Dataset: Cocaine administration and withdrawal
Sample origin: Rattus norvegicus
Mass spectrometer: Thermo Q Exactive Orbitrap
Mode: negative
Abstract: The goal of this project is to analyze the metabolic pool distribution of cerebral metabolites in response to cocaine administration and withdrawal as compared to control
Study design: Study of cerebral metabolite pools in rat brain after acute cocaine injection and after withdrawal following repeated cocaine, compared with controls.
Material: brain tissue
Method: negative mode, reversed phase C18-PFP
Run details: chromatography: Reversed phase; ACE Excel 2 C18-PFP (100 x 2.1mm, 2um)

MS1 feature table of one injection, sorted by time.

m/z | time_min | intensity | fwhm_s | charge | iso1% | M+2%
983.8 | 4.99 | 6.0e3 | 3 | - | - | -
484.3 | 4.99 | 5.8e3 | 3 | - | - | -
248.2 | 4.99 | 2.4e4 | 3 | - | - | -
325.2 | 4.99 | 2.1e4 | 3 | 1 | 29 | -
277.1 | 4.99 | 1.3e4 | 2 | 1 | 26 | -
550.6 | 4.99 | 8.1e3 | 1 | - | - | -
432.3 | 4.99 | 7.2e3 | 3 | - | - | -
891.6 | 4.99 | 6.7e3 | 5 | - | - | -
463.4 | 4.99 | 6.7e3 | 4 | - | - | -
601.5 | 4.99 | 6.7e3 | 3 | - | - | -
95.0 | 4.99 | 6.5e3 | 17 | - | - | -
594.3 | 4.99 | 6.3e3 | 4 | - | - | -
595.2 | 4.99 | 6.2e3 | 7 | - | - | -
351.3 | 4.99 | 6.2e3 | 3 | - | - | -
474.4 | 4.99 | 5.7e3 | 7 | - | - | -
268.3 | 4.99 | 5.6e3 | 6 | - | - | -
464.4 | 5.00 | 3.4e4 | 2 | 1 | 42 | -
803.3 | 5.00 | 3.3e4 | 2 | 1 | 55 | 22
195.2 | 5.00 | 2.4e4 | 2 | 1 | 18 | -
446.0 | 5.00 | 2.1e4 | 3 | - | - | -
826.6 | 5.00 | 1.7e4 | 2 | - | - | -
313.3 | 5.00 | 1.7e4 | 6 | - | - | -
901.1 | 5.00 | 8.5e3 | 2 | - | - | -
509.7 | 5.00 | 8.4e3 | 2 | - | - | -
894.2 | 5.00 | 8.3e3 | 3 | - | - | -
797.2 | 5.00 | 6.8e3 | 2 | - | - | -
479.4 | 5.00 | 6.0e3 | 4 | - | - | -
510.8 | 5.01 | 2.7e4 | 3 | 1 | 30 | -
844.0 | 5.01 | 2.2e4 | 2 | - | - | -
343.4 | 5.01 | 2.1e4 | 2 | - | - | -
877.0 | 5.01 | 1.5e4 | 3 | 1 | 56 | -
511.3 | 5.01 | 1.2e4 | 6 | 1 | 47 | -
846.4 | 5.01 | 1.2e4 | 2 | 1 | 71 | -
895.6 | 5.01 | 1.0e4 | 3 | - | - | -
899.2 | 5.01 | 9.2e3 | 4 | 1 | 46 | -
975.5 | 5.01 | 6.9e3 | 2 | - | - | -
834.1 | 5.01 | 6.8e3 | 3 | - | - | -
453.1 | 5.01 | 3.8e4 | 2 | 1 | 18 | -
444.4 | 5.01 | 3.1e4 | 3 | - | - | -
292.1 | 5.01 | 2.5e4 | 2 | - | - | -
445.1 | 5.01 | 2.1e4 | 5 | - | - | -
787.6 | 5.01 | 1.6e4 | 3 | - | - | -
786.5 | 5.01 | 1.5e4 | 3 | - | - | -
916.3 | 5.01 | 8.0e3 | 5 | - | - | -
384.3 | 5.01 | 6.9e3 | 2 | - | - | -
825.5 | 5.01 | 6.9e3 | 3 | - | - | -
376.3 | 5.01 | 6.0e3 | 4 | - | - | -
257.3 | 5.02 | 3.9e4 | 2 | 1 | 16 | 11
815.5 | 5.02 | 3.1e4 | 2 | 1 | 48 | -
239.1 | 5.02 | 2.4e4 | 2 | 1 | 27 | -
492.1 | 5.02 | 2.3e4 | 2 | 1 | 35 | -
505.2 | 5.02 | 2.0e4 | 2 | - | - | -
429.3 | 5.02 | 1.6e4 | 2 | - | - | -
831.5 | 5.02 | 1.3e4 | 2 | 1 | 63 | 30
981.5 | 5.02 | 1.1e4 | 2 | - | - | -
217.2 | 5.02 | 1.0e4 | 2 | - | - | -
510.4 | 5.02 | 9.5e3 | 5 | - | - | -
472.8 | 5.02 | 8.9e3 | 2 | - | - | -
513.2 | 5.02 | 8.4e3 | 5 | - | - | -
753.9 | 5.02 | 8.3e3 | 3 | - | - | -
904.5 | 5.02 | 8.1e3 | 2 | - | - | -
874.5 | 5.02 | 7.9e3 | 3 | 1 | 86 | -
839.5 | 5.02 | 7.9e3 | 2 | 1 | 79 | -
859.6 | 5.02 | 7.7e3 | 2 | - | - | -
860.6 | 5.02 | 6.9e3 | 3 | - | - | -
550.6 | 5.02 | 6.7e3 | 4 | - | - | -
554.3 | 5.02 | 6.5e3 | 5 | - | - | -
980.5 | 5.02 | 6.2e3 | 2 | - | - | -
715.2 | 5.02 | 5.7e3 | 4 | - | - | -
267.2 | 5.03 | 3.5e4 | 4 | - | - | -
447.2 | 5.03 | 3.5e4 | 2 | - | - | -
943.5 | 5.03 | 1.9e4 | 2 | 1 | 50 | -
211.2 | 5.03 | 1.8e4 | 2 | - | - | -
995.9 | 5.03 | 1.3e4 | 4 | - | - | -
467.2 | 5.03 | 1.0e4 | 3 | - | - | -
575.2 | 5.03 | 9.5e3 | 3 | - | - | -
215.2 | 5.03 | 8.7e3 | 2 | - | - | -
298.3 | 5.03 | 8.2e3 | 3 | - | - | -
553.3 | 5.03 | 6.3e3 | 5 | - | - | -
285.0 | 5.03 | 3.2e4 | 2 | 1 | 17 | -
227.2 | 5.03 | 3.2e4 | 2 | - | - | -
194.9 | 5.03 | 2.6e4 | 2 | - | - | -
341.3 | 5.03 | 1.9e4 | 2 | - | - | -
228.3 | 5.03 | 9.8e3 | 3 | - | - | -
532.3 | 5.03 | 8.6e3 | 3 | - | - | -
342.4 | 5.03 | 7.9e3 | 2 | - | - | -
151.1 | 5.03 | 7.5e3 | 4 | - | - | -
303.2 | 5.03 | 6.2e3 | 4 | - | - | -
127.1 | 5.03 | 6.2e3 | 3 | - | - | -
902.4 | 5.03 | 5.8e3 | 4 | - | - | -
299.1 | 5.04 | 2.5e4 | 3 | 1 | 27 | -
235.2 | 5.04 | 2.4e4 | 3 | 1 | 18 | -
449.2 | 5.04 | 2.2e4 | 2 | 1 | 33 | -
607.3 | 5.04 | 1.5e4 | 3 | 1 | 46 | -
945.6 | 5.04 | 8.7e3 | 3 | - | - | -
531.1 | 5.04 | 7.3e3 | 3 | - | - | -
460.1 | 5.04 | 7.3e3 | 3 | - | - | -
533.2 | 5.04 | 6.7e3 | 3 | - | - | -
348.8 | 5.05 | 9.8e3 | 3 | - | - | -
459.2 | 5.05 | 6.3e3 | 7 | - | - | -
538.4 | 5.05 | 5.9e3 | 7 | - | - | -
377.3 | 5.05 | 1.4e4 | 4 | - | - | -
436.5 | 5.05 | 8.0e3 | 2 | - | - | -
637.3 | 5.05 | 7.7e3 | 4 | - | - | -
418.3 | 5.05 | 7.4e3 | 4 | - | - | -
647.5 | 5.05 | 7.1e3 | 3 | - | - | -
477.0 | 5.05 | 6.0e3 | 3 | - | - | -
459.5 | 5.06 | 1.1e4 | 5 | - | - | -
206.3 | 5.06 | 1.1e4 | 2 | - | - | -
358.0 | 5.06 | 9.9e3 | 2 | - | - | -
898.2 | 5.06 | 7.9e3 | 4 | - | - | -
272.7 | 5.06 | 7.8e3 | 4 | - | - | -
928.1 | 5.06 | 6.1e3 | 3 | - | - | -
442.7 | 5.06 | 6.0e3 | 4 | - | - | -
560.6 | 5.06 | 6.0e3 | 3 | - | - | -
853.5 | 5.06 | 5.7e3 | 6 | - | - | -
194.1 | 5.07 | 3.6e4 | 2 | - | - | -
291.2 | 5.07 | 1.3e4 | 7 | - | - | -
396.3 | 5.07 | 1.1e4 | 2 | - | - | -
442.1 | 5.07 | 6.0e3 | 3 | - | - | -
549.0 | 5.07 | 5.6e3 | 5 | - | - | -
185.1 | 5.08 | 3.2e4 | 3 | 1 | 17 | -
239.1 | 5.08 | 1.8e4 | 2 | - | - | -
525.4 | 5.08 | 1.3e4 | 3 | 1 | 40 | -
988.8 | 5.08 | 8.8e3 | 5 | - | - | -
413.2 | 5.08 | 8.7e3 | 5 | - | - | -
149.1 | 5.08 | 7.4e3 | 2 | - | - | -
205.1 | 5.08 | 7.2e3 | 4 | - | - | -
625.1 | 5.08 | 6.4e3 | 3 | - | - | -
849.4 | 5.08 | 6.1e3 | 6 | - | - | -
745.5 | 5.08 | 5.7e3 | 4 | - | - | -
866.7 | 5.08 | 5.5e3 | 3 | - | - | -
524.7 | 5.08 | 2.3e4 | 3 | - | - | -
361.1 | 5.08 | 2.0e4 | 3 | - | - | -
385.3 | 5.08 | 1.3e4 | 3 | - | - | -
963.5 | 5.08 | 9.8e3 | 5 | - | - | -
516.3 | 5.08 | 7.7e3 | 5 | - | - | -
480.4 | 5.08 | 7.4e3 | 7 | - | - | -
621.4 | 5.08 | 7.0e3 | 4 | - | - | -
519.2 | 5.08 | 6.8e3 | 4 | - | - | -
386.4 | 5.08 | 6.7e3 | 3 | - | - | -
694.6 | 5.08 | 5.6e3 | 7 | - | - | -
517.3 | 5.09 | 2.2e4 | 2 | 1 | 50 | -
209.2 | 5.09 | 2.1e4 | 2 | - | - | -
357.0 | 5.09 | 1.3e4 | 3 | - | - | -
325.3 | 5.09 | 1.2e4 | 3 | - | - | -
687.3 | 5.09 | 7.0e3 | 3 | - | - | -
861.0 | 5.09 | 6.7e3 | 7 | - | - | -
674.4 | 5.09 | 6.7e3 | 5 | - | - | -
622.3 | 5.09 | 6.1e3 | 3 | - | - | -
360.3 | 5.09 | 6.0e3 | 6 | - | - | -
472.4 | 5.09 | 5.9e3 | 6 | - | - | -
412.4 | 5.10 | 9.8e3 | 4 | - | - | -
346.4 | 5.10 | 9.8e3 | 4 | - | - | -
367.3 | 5.10 | 8.6e3 | 4 | - | - | -
633.2 | 5.10 | 8.4e3 | 5 | - | - | -
501.3 | 5.10 | 6.9e3 | 9 | - | - | -
265.2 | 5.11 | 2.2e4 | 2 | - | - | -
498.4 | 5.11 | 1.5e4 | 3 | - | - | -
902.5 | 5.11 | 1.3e4 | 2 | - | - | -
809.9 | 5.11 | 1.1e4 | 4 | - | - | -
900.3 | 5.11 | 1.0e4 | 4 | - | - | -
952.2 | 5.11 | 7.1e3 | 4 | - | - | -
527.4 | 5.11 | 5.7e3 | 4 | - | - | -
315.2 | 5.11 | 3.8e4 | 2 | - | - | -
349.2 | 5.11 | 1.4e4 | 2 | - | - | -
430.3 | 5.11 | 8.8e3 | 5 | - | - | -
857.8 | 5.11 | 7.9e3 | 6 | - | - | -
611.3 | 5.11 | 7.2e3 | 5 | - | - | -
433.3 | 5.11 | 6.9e3 | 3 | - | - | -
487.3 | 5.11 | 6.6e3 | 7 | - | - | -
940.1 | 5.11 | 6.5e3 | 4 | - | - | -
919.3 | 5.11 | 6.3e3 | 4 | - | - | -
891.4 | 5.11 | 5.8e3 | 3 | - | - | -
675.2 | 5.11 | 5.6e3 | 3 | - | - | -
420.3 | 5.11 | 5.5e3 | 3 | - | - | -
301.1 | 5.12 | 2.2e4 | 2 | 1 | 32 | -
432.4 | 5.12 | 9.6e3 | 3 | - | - | -
464.2 | 5.12 | 9.4e3 | 3 | - | - | -
786.0 | 5.12 | 9.0e3 | 5 | - | - | -
882.9 | 5.12 | 6.9e3 | 3 | - | - | -
531.1 | 5.12 | 6.2e3 | 3 | - | - | -
745.0 | 5.12 | 6.2e3 | 3 | - | - | -
695.7 | 5.12 | 5.7e3 | 4 | - | - | -
329.3 | 5.13 | 2.1e4 | 2 | - | - | -
288.1 | 5.13 | 1.8e4 | 1 | - | - | -
703.3 | 5.13 | 1.2e4 | 2 | - | - | -
233.2 | 5.13 | 9.5e3 | 4 | - | - | -
950.9 | 5.13 | 7.9e3 | 6 | - | - | -
897.1 | 5.13 | 7.7e3 | 7 | - | - | -
747.2 | 5.13 | 6.8e3 | 3 | - | - | -
764.4 | 5.13 | 6.7e3 | 3 | - | - | -
915.2 | 5.13 | 6.7e3 | 6 | 1 | 66 | -
536.4 | 5.13 | 6.3e3 | 3 | - | - | -
761.9 | 5.13 | 5.8e3 | 3 | - | - | -
923.3 | 5.13 | 5.7e3 | 3 | - | - | -
337.2 | 5.13 | 2.2e4 | 3 | - | - | -
888.4 | 5.13 | 1.4e4 | 5 | - | - | -
338.3 | 5.13 | 9.9e3 | 5 | - | - | -
492.6 | 5.13 | 9.0e3 | 3 | - | - | -
686.6 | 5.13 | 8.0e3 | 4 | - | - | -
493.4 | 5.13 | 7.3e3 | 4 | - | - | -
919.9 | 5.13 | 7.1e3 | 3 | - | - | -
739.3 | 5.13 | 5.8e3 | 2 | - | - | -
725.2 | 5.13 | 5.6e3 | 3 | - | - | -
290.2 | 5.14 | 2.6e4 | 2 | - | - | -
449.4 | 5.14 | 1.7e4 | 2 | - | - | -
479.3 | 5.14 | 1.2e4 | 2 | - | - | -
778.7 | 5.14 | 1.2e4 | 2 | - | - | -
702.3 | 5.14 | 1.1e4 | 2 | - | - | -
784.9 | 5.14 | 9.5e3 | 3 | - | - | -
862.4 | 5.14 | 9.1e3 | 5 | - | - | -
744.0 | 5.14 | 9.1e3 | 4 | - | - | -
741.6 | 5.14 | 7.9e3 | 3 | - | - | -
949.9 | 5.14 | 7.0e3 | 7 | - | - | -
612.4 | 5.14 | 7.0e3 | 5 | - | - | -
776.3 | 5.14 | 6.2e3 | 4 | - | - | -
722.7 | 5.14 | 5.8e3 | 4 | - | - | -
448.4 | 5.15 | 3.2e4 | 2 | - | - | -
679.3 | 5.15 | 3.0e4 | 3 | 1 | 29 | -
235.1 | 5.15 | 2.4e4 | 2 | 1 | 20 | -
416.2 | 5.15 | 1.0e4 | 4 | - | - | -
958.0 | 5.15 | 9.5e3 | 6 | - | - | -
973.7 | 5.15 | 9.4e3 | 6 | - | - | -
493.1 | 5.15 | 7.9e3 | 4 | - | - | -
997.3 | 5.15 | 7.7e3 | 2 | - | - | -
304.3 | 5.15 | 6.8e3 | 3 | - | - | -
354.3 | 5.15 | 6.2e3 | 6 | - | - | -
965.1 | 5.15 | 5.6e3 | 3 | - | - | -
457.3 | 5.15 | 2.9e4 | 2 | 1 | 37 | -
475.2 | 5.15 | 1.7e4 | 3 | 1 | 34 | -
540.6 | 5.15 | 1.4e4 | 2 | - | - | -
167.0 | 5.15 | 1.1e4 | 12 | - | - | -
433.3 | 5.15 | 1.1e4 | 2 | - | - | -
849.8 | 5.15 | 7.3e3 | 6 | - | - | -
581.1 | 5.15 | 7.0e3 | 2 | - | - | -
793.1 | 5.15 | 6.4e3 | 2 | - | - | -
173.1 | 5.15 | 5.9e3 | 9 | - | - | -
320.3 | 5.16 | 1.5e4 | 4 | - | - | -
929.8 | 5.16 | 1.1e4 | 5 | - | - | -
837.3 | 5.16 | 9.8e3 | 3 | 1 | 67 | -
506.2 | 5.16 | 9.6e3 | 1 | - | - | -
437.3 | 5.16 | 8.8e3 | 5 | - | - | -
777.3 | 5.16 | 8.3e3 | 7 | - | - | -
508.3 | 5.16 | 8.2e3 | 7 | - | - | -
621.6 | 5.16 | 8.0e3 | 3 | - | - | -
165.0 | 5.16 | 8.0e3 | 2 | - | - | -
609.5 | 5.16 | 7.3e3 | 5 | - | - | -
927.9 | 5.16 | 7.0e3 | 1 | - | - | -
784.4 | 5.16 | 7.0e3 | 4 | - | - | -
723.5 | 5.16 | 6.8e3 | 3 | - | - | -
986.4 | 5.16 | 6.8e3 | 4 | - | - | -
717.2 | 5.16 | 6.2e3 | 3 | - | - | -
614.8 | 5.16 | 6.2e3 | 2 | - | - | -
587.4 | 5.16 | 6.1e3 | 3 | - | - | -
701.4 | 5.16 | 5.6e3 | 4 | - | - | -
471.0 | 5.17 | 3.3e4 | 2 | - | - | -
402.2 | 5.17 | 2.8e4 | 4 | - | - | -
470.1 | 5.17 | 2.0e4 | 3 | - | - | -
228.9 | 5.17 | 1.9e4 | 8 | - | - | -
512.8 | 5.17 | 1.6e4 | 3 | 1 | 44 | -
203.2 | 5.17 | 1.6e4 | 1 | - | - | -
494.1 | 5.17 | 1.5e4 | 3 | - | - | -
749.6 | 5.17 | 1.5e4 | 3 | - | - | -
497.1 | 5.17 | 1.4e4 | 2 | - | - | -
726.7 | 5.17 | 1.4e4 | 2 | - | - | -
431.3 | 5.17 | 1.2e4 | 3 | - | - | -
712.5 | 5.17 | 1.2e4 | 2 | - | - | -
430.0 | 5.17 | 1.2e4 | 2 | - | - | -
737.1 | 5.17 | 1.1e4 | 4 | - | - | -
421.4 | 5.17 | 1.1e4 | 2 | - | - | -
735.1 | 5.17 | 1.0e4 | 3 | - | - | -
977.7 | 5.17 | 9.5e3 | 3 | - | - | -
980.7 | 5.17 | 9.2e3 | 2 | - | - | -
634.0 | 5.17 | 9.0e3 | 3 | - | - | -
834.9 | 5.17 | 8.7e3 | 6 | - | - | -
590.3 | 5.17 | 7.8e3 | 6 | - | - | -
767.0 | 5.17 | 7.4e3 | 2 | - | - | -
969.6 | 5.17 | 7.0e3 | 3 | - | - | -
920.7 | 5.17 | 7.0e3 | 3 | - | - | -
489.1 | 5.17 | 6.9e3 | 3 | - | - | -
159.0 | 5.17 | 6.3e3 | 8 | - | - | -
505.1 | 5.17 | 6.3e3 | 3 | - | - | -
816.5 | 5.17 | 6.2e3 | 6 | - | - | -
595.6 | 5.17 | 6.1e3 | 7 | - | - | -
752.4 | 5.17 | 6.0e3 | 5 | - | - | -
105.0 | 5.17 | 5.8e3 | 12 | - | - | -
610.3 | 5.17 | 5.6e3 | 7 | - | - | -
882.5 | 5.17 | 5.6e3 | 3 | - | - | -
446.5 | 5.17 | 2.0e4 | 5 | - | - | -
748.5 | 5.17 | 1.2e4 | 4 | - | - | -
728.2 | 5.17 | 1.1e4 | 3 | - | - | -
500.7 | 5.17 | 1.0e4 | 2 | - | - | -
245.0 | 5.17 | 9.8e3 | 2 | - | - | -
809.3 | 5.17 | 8.2e3 | 1 | - | - | -
984.1 | 5.17 | 7.5e3 | 5 | - | - | -
515.2 | 5.17 | 7.4e3 | 7 | - | - | -
945.5 | 5.17 | 6.9e3 | 3 | - | - | -
765.2 | 5.17 | 6.8e3 | 3 | - | - | -
751.4 | 5.17 | 6.7e3 | 3 | - | - | -
263.2 | 5.18 | 3.0e4 | 2 | 1 | 29 | -
810.6 | 5.18 | 2.8e4 | 2 | 1 | 35 | -
705.3 | 5.18 | 2.8e4 | 2 | 1 | 35 | 27
766.5 | 5.18 | 1.6e4 | 3 | 1 | 72 | -
385.2 | 5.18 | 1.4e4 | 3 | - | - | -
917.2 | 5.18 | 1.2e4 | 4 | - | - | -
743.3 | 5.18 | 1.0e4 | 2 | - | - | -
831.4 | 5.18 | 7.8e3 | 2 | - | - | -
788.9 | 5.18 | 7.7e3 | 2 | - | - | -
853.5 | 5.18 | 7.0e3 | 3 | - | - | -
894.3 | 5.18 | 6.9e3 | 3 | - | - | -
865.2 | 5.18 | 5.8e3 | 2 | - | - | -
285.3 | 5.19 | 3.2e4 | 2 | - | - | -
359.3 | 5.19 | 2.2e4 | 2 | 1 | 35 | -
417.2 | 5.19 | 1.5e4 | 2 | - | - | -
343.3 | 5.19 | 1.3e4 | 9 | - | - | -
781.2 | 5.19 | 1.1e4 | 3 | 1 | 76 | -
529.0 | 5.19 | 8.3e3 | 4 | - | - | -
962.5 | 5.19 | 7.9e3 | 2 | - | - | -
699.5 | 5.19 | 7.0e3 | 3 | - | - | -
576.4 | 5.19 | 7.0e3 | 3 | - | - | -
651.3 | 5.19 | 6.4e3 | 4 | - | - | -
370.3 | 5.19 | 1.9e4 | 2 | - | - | -
447.5 | 5.19 | 1.3e4 | 6 | - | - | -
481.2 | 5.19 | 6.3e3 | 7 | - | - | -
770.4 | 5.19 | 5.6e3 | 6 | - | - | -
387.2 | 5.20 | 1.9e4 | 2 | - | - | -
901.2 | 5.20 | 1.3e4 | 7 | - | - | -
309.2 | 5.20 | 1.1e4 | 3 | - | - | -
467.5 | 5.20 | 1.0e4 | 7 | - | - | -
833.8 | 5.20 | 9.1e3 | 5 | - | - | -
388.2 | 5.20 | 8.9e3 | 2 | - | - | -
198.2 | 5.20 | 8.5e3 | 2 | - | - | -
798.5 | 5.20 | 8.1e3 | 7 | 1 | 75 | -
713.6 | 5.20 | 7.7e3 | 3 | - | - | -
306.1 | 5.20 | 7.5e3 | 4 | - | - | -
491.3 | 5.20 | 6.8e3 | 6 | - | - | -
453.2 | 5.20 | 6.6e3 | 3 | - | - | -
919.3 | 5.20 | 6.4e3 | 3 | - | - | -
865.5 | 5.20 | 5.6e3 | 2 | - | - | -
277.2 | 5.21 | 2.7e4 | 2 | - | - | -
541.3 | 5.21 | 1.2e4 | 2 | - | - | -
885.6 | 5.21 | 1.1e4 | 4 | - | - | -
386.4 | 5.21 | 1.0e4 | 5 | - | - | -
353.2 | 5.21 | 9.7e3 | 3 | - | - | -
961.2 | 5.21 | 8.8e3 | 11 | - | - | -
559.5 | 5.21 | 8.6e3 | 2 | - | - | -
394.4 | 5.21 | 7.3e3 | 2 | - | - | -
733.0 | 5.21 | 6.3e3 | 4 | 1 | 71 | -
442.5 | 5.21 | 6.2e3 | 4 | - | - | -
632.4 | 5.21 | 6.0e3 | 3 | - | - | -
461.3 | 5.21 | 1.8e4 | 2 | - | - | -
873.2 | 5.21 | 1.7e4 | 3 | - | - | -
828.5 | 5.21 | 1.1e4 | 3 | - | - | -
243.2 | 5.21 | 1.1e4 | 4 | - | - | -
414.4 | 5.21 | 1.0e4 | 2 | - | - | -
459.2 | 5.21 | 9.6e3 | 4 | - | - | -
963.0 | 5.21 | 8.9e3 | 3 | - | - | -
845.2 | 5.21 | 8.6e3 | 4 | - | - | -
992.3 | 5.21 | 7.9e3 | 2 | - | - | -
943.0 | 5.21 | 6.5e3 | 4 | - | - | -
846.9 | 5.21 | 6.2e3 | 3 | - | - | -
852.5 | 5.21 | 6.0e3 | 5 | - | - | -
848.4 | 5.21 | 5.9e3 | 2 | - | - | -
615.4 | 5.21 | 5.9e3 | 3 | - | - | -
592.8 | 5.21 | 5.8e3 | 5 | - | - | -
734.8 | 5.21 | 5.8e3 | 2 | - | - | -
339.4 | 5.22 | 3.2e4 | 7 | - | - | -
896.8 | 5.22 | 2.0e4 | 4 | - | - | -
358.1 | 5.22 | 1.8e4 | 3 | - | - | -
307.2 | 5.22 | 1.7e4 | 2 | - | - | -
973.8 | 5.22 | 1.1e4 | 2 | - | - | -
490.3 | 5.22 | 1.1e4 | 2 | - | - | -
704.4 | 5.22 | 1.1e4 | 4 | - | - | -
365.2 | 5.22 | 9.8e3 | 2 | - | - | -
466.4 | 5.22 | 9.7e3 | 4 | - | - | -
751.1 | 5.22 | 9.1e3 | 3 | - | - | -
972.9 | 5.22 | 8.9e3 | 3 | - | - | -
928.0 | 5.22 | 8.6e3 | 3 | - | - | -
390.4 | 5.22 | 8.3e3 | 3 | - | - | -
773.8 | 5.22 | 8.0e3 | 2 | - | - | -
620.4 | 5.22 | 7.7e3 | 5 | - | - | -
509.0 | 5.22 | 7.4e3 | 4 | - | - | -
181.1 | 5.22 | 6.6e3 | 2 | - | - | -
884.0 | 5.22 | 5.9e3 | 4 | - | - | -
381.0 | 5.23 | 3.8e4 | 2 | 1 | 25 | -
663.4 | 5.23 | 2.5e4 | 2 | - | - | -
370.8 | 5.23 | 1.8e4 | 2 | - | - | -
101.0 | 5.23 | 1.5e4 | 17 | - | - | -
239.1 | 5.23 | 1.3e4 | 2 | - | - | -
464.9 | 5.23 | 1.2e4 | 4 | - | - | -
161.1 | 5.23 | 1.2e4 | 2 | - | - | -
395.3 | 5.23 | 1.2e4 | 4 | - | - | -
440.7 | 5.23 | 1.1e4 | 2 | - | - | -
537.9 | 5.23 | 9.7e3 | 2 | - | - | -
968.3 | 5.23 | 8.5e3 | 4 | - | - | -
358.7 | 5.23 | 7.9e3 | 4 | - | - | -
966.7 | 5.23 | 7.0e3 | 4 | - | - | -
520.3 | 5.23 | 6.9e3 | 2 | - | - | -
524.3 | 5.23 | 6.8e3 | 5 | - | - | -
